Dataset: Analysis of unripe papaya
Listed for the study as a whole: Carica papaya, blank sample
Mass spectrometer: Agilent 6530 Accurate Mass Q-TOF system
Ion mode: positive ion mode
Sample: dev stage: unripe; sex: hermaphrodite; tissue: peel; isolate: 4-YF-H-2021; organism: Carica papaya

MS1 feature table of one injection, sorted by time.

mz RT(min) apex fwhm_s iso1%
399.327 36.92 1.4e3 7 -
504.388 36.93 1.2e3 9 -
408.363 36.95 1.4e3 2 -
450.377 36.96 1.9e3 7 -
427.378 36.96 1.7e3 7 -
415.341 36.98 2.0e3 5 -
455.339 36.98 1.9e3 7 -
427.375 36.98 1.5e3 2 -
391.285 36.98 1.7e3 18 -
141.113 36.98 1.2e3 9 -
452.393 36.98 1.1e3 9 -
239.128 36.99 2.3e3 21 -
660.482 36.99 1.2e3 1 -
308.279 37.01 1.4e3 13 -
408.361 37.01 1.2e3 5 -
486.390 37.01 1.7e3 6 -
424.282 37.01 1.4e3 10 -
660.495 37.01 1.2e3 2 -
403.233 37.01 1.2e3 18 -
424.356 37.03 1.4e3 8 -
408.308 37.03 2.0e3 11 -
694.141 37.03 1.9e3 20 -
352.304 37.04 1.9e3 6 -
115.086 37.07 1.5e3 13 -
748.037 37.08 1.6e3 20 -
424.358 37.08 1.4e3 3 -
488.393 37.08 1.2e3 5 -
408.305 37.09 1.4e3 1 -
660.490 37.09 1.3e3 27 -
158.963 37.10 1.4e3 20 -
274.273 37.12 2.5e3 11 -
695.143 37.13 1.1e3 4 -
924.016 37.15 2.0e3 18 -
610.182 37.15 1.2e3 30 61
163.075 37.16 1.9e3 28 -
424.358 37.17 1.2e3 6 -
244.189 37.18 1.2e3 4 -
408.307 37.18 1.8e3 4 -
488.397 37.18 1.2e3 4 -
115.085 37.19 1.7e3 11 -
440.356 37.21 2.6e3 1 -
391.286 37.21 2.1e3 7 -
308.278 37.21 1.2e3 7 -
228.195 37.23 1.9e3 10 -
193.144 37.23 1.4e3 14 -
239.129 37.24 2.4e3 14 -
352.305 37.24 1.8e3 68 -
403.235 37.24 1.3e3 2 -
419.316 37.25 2.0e3 22 -
444.400 37.26 1.2e3 20 -
163.075 37.27 2.1e3 8 -
424.283 37.27 1.5e3 20 -
403.229 37.27 1.3e3 3 -
142.098 37.27 1.3e3 35 -
193.143 37.28 1.2e3 13 -
408.307 37.29 1.6e3 11 -
427.377 37.29 2.3e3 55 -
239.129 37.29 1.8e3 1 -
391.285 37.32 1.7e3 18 -
440.358 37.34 2.7e3 65 -
403.234 37.35 1.3e3 14 -
115.087 37.36 1.9e3 3 -
460.361 37.37 1.5e3 26 -
484.384 37.40 2.4e3 113 -
694.141 37.40 2.2e3 20 -
228.197 37.40 1.6e3 3 -
163.075 37.41 1.9e3 8 -
142.097 37.42 1.2e3 8 -
408.308 37.42 1.3e3 1 -
748.044 37.44 1.4e3 1 -
218.211 37.45 1.9e3 20 -
424.358 37.45 1.2e3 12 -
228.196 37.46 1.3e3 3 -
408.314 37.47 1.5e3 2 -
616.462 37.48 2.0e3 66 -
518.405 37.49 2.5e3 5 33
163.075 37.51 2.2e3 26 -
193.143 37.52 1.4e3 16 -
274.273 37.52 1.8e3 20 -
226.179 37.53 1.2e3 10 -
924.014 37.54 2.1e3 20 -
427.373 37.54 1.9e3 2 -
228.198 37.54 1.5e3 3 -
660.490 37.56 1.3e3 19 -
226.178 37.57 1.2e3 2 -
424.363 37.58 1.2e3 3 -
274.274 37.59 1.6e3 4 -
408.310 37.60 1.7e3 4 -
748.039 37.60 1.4e3 4 -
391.283 37.64 1.4e3 5 -
246.242 37.65 1.2e3 5 -
368.424 37.65 2.1e3 24 -
218.211 37.65 1.8e3 12 -
391.289 37.68 1.5e3 4 -
748.036 37.71 1.3e3 5 -
239.129 37.71 1.6e3 11 -
572.436 37.72 2.1e3 47 -
226.179 37.73 1.2e3 3 -
391.285 37.74 1.7e3 5 -
142.098 37.74 1.5e3 32 -
694.140 37.75 1.9e3 20 -
359.316 37.77 1.3e3 5 -
228.195 37.78 1.5e3 15 -
391.282 37.79 1.4e3 2 -
424.358 37.79 1.1e3 2 -
616.458 37.81 1.7e3 2 -
239.128 37.81 1.8e3 5 -
393.204 37.82 1.2e3 5 -
391.284 37.86 1.7e3 27 -
284.296 37.86 1.5e3 4 -
308.278 37.86 1.1e3 9 -
424.359 37.88 1.2e3 5 -
660.486 37.88 1.2e3 7 -
246.242 37.89 1.4e3 9 -
924.014 37.90 2.1e3 20 -
158.963 37.90 1.4e3 6 -
228.192 37.90 1.4e3 3 -
656.514 37.93 1.8e3 18 -
158.079 37.98 1.2e3 2 -
274.273 37.98 1.6e3 5 -
228.194 38.02 1.6e3 6 -
115.086 38.03 2.1e3 54 -
239.130 38.06 1.8e3 14 -
193.143 38.06 1.1e3 12 -
396.333 38.09 2.0e3 3 -
228.196 38.09 1.4e3 7 -
408.316 38.13 1.4e3 3 -
246.242 38.14 1.1e3 7 -
656.517 38.17 1.1e3 7 -
239.129 38.18 1.6e3 7 -
408.310 38.18 1.6e3 13 -
616.463 38.18 2.1e3 7 -
142.097 38.18 1.4e3 12 -
572.433 38.19 2.4e3 24 37
158.964 38.20 1.3e3 20 -
218.210 38.20 1.8e3 20 -
660.490 38.22 1.3e3 7 -
924.014 38.22 2.1e3 20 -
700.553 38.24 1.4e3 10 -
424.287 38.25 1.2e3 1 -
694.140 38.25 2.1e3 20 43
376.342 38.26 1.5e3 6 -
417.335 38.29 2.1e3 9 -
341.304 38.29 2.7e3 8 -
399.325 38.29 1.8e3 8 -
408.310 38.31 1.7e3 4 -
616.457 38.32 2.2e3 35 -
274.273 38.33 1.9e3 7 -
163.076 38.34 1.5e3 5 -
660.486 38.36 1.2e3 3 -
391.283 38.36 1.6e3 11 -
218.210 38.36 1.6e3 10 -
427.377 38.37 1.9e3 12 -
408.314 38.37 1.4e3 2 -
163.074 38.37 1.2e3 4 -
408.308 38.40 1.7e3 5 -
158.964 38.41 1.3e3 12 -
274.273 38.42 1.7e3 6 -
572.436 38.43 2.1e3 15 -
246.239 38.44 1.3e3 2 -
408.314 38.48 1.7e3 4 -
218.211 38.49 1.5e3 4 -
528.408 38.49 1.9e3 7 -
368.423 38.51 1.2e3 11 -
924.015 38.52 2.1e3 20 -
694.140 38.52 1.9e3 20 -
274.273 38.55 1.8e3 8 -
246.242 38.55 1.4e3 5 -
239.130 38.55 1.3e3 4 -
408.317 38.56 1.4e3 4 -
408.308 38.57 1.7e3 8 -
391.286 38.58 1.5e3 12 -
352.303 38.58 1.5e3 7 -
748.038 38.58 1.8e3 7 -
218.210 38.59 1.9e3 5 -
142.097 38.59 1.4e3 17 -
246.240 38.60 1.2e3 1 -
427.375 38.65 1.5e3 3 -
391.285 38.65 1.4e3 4 -
924.012 38.66 1.8e3 1 -
660.490 38.67 1.2e3 23 -
352.308 38.68 1.2e3 3 -
924.022 38.69 1.6e3 4 -
924.012 38.70 2.0e3 18 -
368.423 38.71 1.2e3 18 -
158.963 38.72 1.6e3 20 -
763.518 38.72 1.3e3 11 -
748.038 38.74 1.6e3 20 -
488.393 38.74 1.6e3 13 -
391.287 38.77 1.4e3 3 -
391.281 38.79 1.3e3 3 -
488.392 38.80 1.5e3 1 -
391.286 38.84 1.3e3 6 -
664.457 38.84 1.2e3 15 -
488.395 38.84 1.4e3 7 -
427.377 38.85 1.7e3 18 -
239.129 38.89 1.8e3 22 -
391.284 38.89 1.8e3 28 -
163.075 38.89 1.6e3 23 -
142.098 38.89 1.2e3 15 -
